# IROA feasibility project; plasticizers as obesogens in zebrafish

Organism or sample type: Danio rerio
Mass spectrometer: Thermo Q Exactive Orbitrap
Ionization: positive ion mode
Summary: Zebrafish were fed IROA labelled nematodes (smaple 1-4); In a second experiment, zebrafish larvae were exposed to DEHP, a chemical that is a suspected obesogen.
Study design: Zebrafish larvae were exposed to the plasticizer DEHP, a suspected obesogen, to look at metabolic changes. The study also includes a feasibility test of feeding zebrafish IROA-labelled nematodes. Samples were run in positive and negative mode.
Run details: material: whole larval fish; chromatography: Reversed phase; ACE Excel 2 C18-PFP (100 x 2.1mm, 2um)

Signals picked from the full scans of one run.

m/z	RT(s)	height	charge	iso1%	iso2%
315.135	852	1.8e5	1	22	8
337.211	852	7.4e4	1	19	-
335.233	852	7.3e4	1	20	-
336.216	852	6.8e4	-	-	-
322.295	853	2.6e5	1	21	-
305.267	853	1.8e5	1	20	-
327.250	853	1.6e5	1	23	-
79.018	853	4.8e4	-	-	-
365.265	853	4.4e4	1	23	-
213.185	854	6.2e4	-	-	-
546.400	855	4.7e4	1	31	-
85.076	856	5.4e4	-	-	-
283.262	856	1.1e5	1	19	-
84.058	857	3.9e4	-	-	-
163.075	857	9.4e4	1	10	-
365.135	857	8.4e4	1	20	-
233.190	858	1.1e5	1	17	-
251.200	858	5.1e4	1	22	-
81.520	858	1.6e5	-	-	-
218.153	858	9.7e4	-	-	-
281.247	858	4.4e4	-	-	-
84.058	858	4.2e4	-	-	-
502.373	858	5.7e4	1	35	-
261.241	859	2.3e5	1	18	-
278.269	859	1.0e5	-	-	-
283.224	859	2.4e5	1	18	-
295.227	859	4.4e4	-	-	-
84.058	860	4.2e4	-	-	-
269.246	861	2.5e5	1	18	-
85.076	861	6.3e4	-	-	-
286.272	861	5.5e4	1	21	-
291.229	861	1.1e5	1	18	-
283.262	861	6.4e4	1	20	-
195.174	862	5.2e4	1	15	-
87.055	862	3.9e4	-	-	-
458.346	862	9.8e4	1	28	-
81.521	863	1.3e5	-	-	-
84.058	864	4.3e4	-	-	-
286.237	864	4.1e4	-	-	-
85.076	865	8.9e4	-	-	-
87.055	865	4.3e4	-	-	-
414.322	866	1.5e5	1	26	-
81.521	866	1.2e5	-	-	-
397.295	866	3.8e4	1	21	-
300.290	867	6.0e4	1	24	-
419.278	867	5.9e4	1	24	-
85.076	867	4.3e4	-	-	-
484.254	867	4.6e4	1	29	-
84.058	867	4.6e4	-	-	-
241.215	867	4.3e4	-	-	-
299.200	867	4.1e4	1	22	-
283.262	867	2.4e5	1	22	-
350.303	867	7.9e4	1	21	8
316.321	867	6.8e4	1	18	-
310.309	868	7.8e4	1	19	-
328.320	868	6.0e4	1	22	-
265.252	868	4.4e4	-	-	-
221.153	869	5.7e4	1	15	-
614.483	869	7.2e4	1	37	-
370.294	870	1.5e5	1	27	-
227.128	870	4.5e4	-	-	-
375.250	871	7.9e4	1	27	-
512.413	871	4.5e4	1	29	-
84.058	871	4.3e4	-	-	-
262.143	872	2.9e5	1	16	-
203.107	872	1.9e5	1	14	-
161.096	872	6.1e4	-	-	-
273.184	872	7.0e4	1	21	-
81.521	873	1.0e5	-	-	-
570.456	873	1.1e5	1	33	7
319.283	873	3.8e4	1	21	-
350.303	874	6.0e4	1	24	-
84.058	874	4.6e4	-	-	-
221.153	874	9.4e4	1	17	-
310.309	874	7.2e4	1	20	-
328.320	874	4.3e4	1	24	-
265.252	875	3.9e4	-	-	-
283.262	875	1.9e5	1	21	-
468.388	875	6.8e4	1	31	-
81.521	876	9.5e4	-	-	-
388.212	876	4.4e4	-	-	-
105.033	876	4.0e4	-	-	-
326.268	876	3.8e4	-	-	-
360.180	877	1.9e5	1	21	-
88.076	877	1.4e5	-	-	-
297.241	877	1.0e5	1	20	-
331.224	877	5.0e4	-	-	-
526.430	878	1.9e5	1	31	-
403.246	878	1.2e5	-	-	-
443.238	879	8.3e4	1	29	-
273.205	879	8.4e4	1	20	-
295.188	879	4.2e4	-	-	-
81.521	879	8.6e4	-	-	-
84.058	879	4.3e4	-	-	-
424.364	880	1.1e5	1	26	-
84.058	881	4.3e4	-	-	-
299.258	882	9.8e4	1	22	-
487.358	882	4.8e4	1	28	-
465.377	882	4.3e4	1	28	-
482.405	882	2.9e5	1	29	7
85.076	882	8.4e4	-	-	-
212.052	883	4.2e4	-	-	-
81.521	883	8.4e4	-	-	-
335.124	883	2.9e5	1	20	3
91.054	883	9.7e4	-	-	-
190.050	883	7.1e4	-	-	-
275.258	884	1.8e5	1	19	-
324.217	884	8.8e4	1	22	-
283.262	884	4.4e4	1	22	-
310.200	884	4.3e4	-	-	-
358.200	884	4.1e4	-	-	-
297.241	884	1.2e5	1	20	-
84.058	884	4.9e4	-	-	-
380.335	885	1.9e5	1	23	-
228.268	885	1.0e5	1	17	-
363.308	885	7.7e4	1	22	-
385.291	885	7.2e4	1	20	-
85.076	887	7.3e4	-	-	-
443.335	887	1.3e5	1	26	8
421.354	887	7.1e4	1	28	-
213.185	888	4.8e4	-	-	-
84.058	888	4.3e4	-	-	-
228.232	889	2.1e5	1	14	-
808.580	889	1.1e5	-	-	-
81.521	889	6.8e4	-	-	-
371.100	889	2.8e5	1	33	19
190.071	889	2.5e5	1	9	7
167.055	889	2.3e5	-	-	-
297.082	889	2.2e5	1	23	15
149.045	889	1.6e5	-	-	-
224.062	889	5.3e4	-	-	-
494.173	889	5.1e4	1	43	28
303.253	890	7.0e4	1	17	-
508.187	890	4.1e4	-	-	-
336.310	890	2.6e5	1	21	-
319.284	890	1.5e5	1	17	-
341.265	890	1.1e5	1	20	-
227.201	890	5.1e4	-	-	-
81.521	891	6.8e4	-	-	-
84.058	891	5.1e4	-	-	-
210.221	892	4.6e4	-	-	-
85.101	892	3.8e4	-	-	-
377.324	892	1.8e5	1	25	-
399.308	892	1.7e5	1	25	-
851.251	893	4.1e4	-	-	-
238.198	894	8.0e4	-	-	-
329.210	894	4.4e4	-	-	-
805.555	895	4.8e4	-	-	-
88.076	896	1.4e5	-	-	-
850.251	896	5.1e4	-	-	-
84.058	896	4.9e4	-	-	-
275.258	897	2.0e5	-	-	-
297.239	897	1.5e5	1	17	-
292.283	897	1.0e5	1	19	-
151.097	897	5.8e4	-	-	-
333.299	897	2.3e5	1	23	3
355.280	898	1.9e5	1	25	-
299.257	898	1.1e5	1	22	-
85.076	898	8.2e4	-	-	-
339.289	898	5.3e4	1	21	-
459.244	898	4.9e4	-	-	-
261.185	900	7.1e4	1	20	-
85.076	900	1.1e5	-	-	-
84.058	900	4.3e4	-	-	-
84.058	902	4.3e4	-	-	-
81.521	903	5.0e4	-	-	-
304.248	903	4.4e4	-	-	-
199.169	903	2.5e5	1	14	-
111.117	903	1.4e5	1	9	-
425.216	903	5.0e4	1	24	-
403.231	903	1.6e5	1	20	-
85.076	903	9.0e4	-	-	-
84.058	904	4.7e4	-	-	-
301.215	904	6.7e4	-	-	-
311.255	905	1.0e5	1	18	-
306.299	905	9.4e4	1	20	-
107.070	905	4.3e4	-	-	-
289.273	905	1.1e5	1	18	-
255.231	905	4.3e4	1	19	-
81.521	905	4.3e4	-	-	-
299.258	906	9.0e4	1	19	-
84.058	906	4.6e4	-	-	-
81.521	907	4.6e4	-	-	-
366.226	907	9.5e4	1	25	-
349.201	908	2.4e5	1	19	-
371.182	908	1.6e5	1	24	-
219.065	908	3.9e4	-	-	-
90.526	908	1.4e5	-	-	-
81.520	910	4.6e4	-	-	-
300.290	911	1.5e5	1	25	-
804.548	911	9.1e4	-	-	-
253.288	911	5.8e4	1	28	-
84.058	911	4.6e4	-	-	-
81.520	911	4.2e4	-	-	-
90.526	912	1.3e5	-	-	-
312.325	912	4.1e4	-	-	-
443.238	912	1.2e5	1	32	-
438.284	912	8.7e4	1	27	-
143.106	912	6.3e4	-	-	-
403.247	912	5.1e4	1	30	-
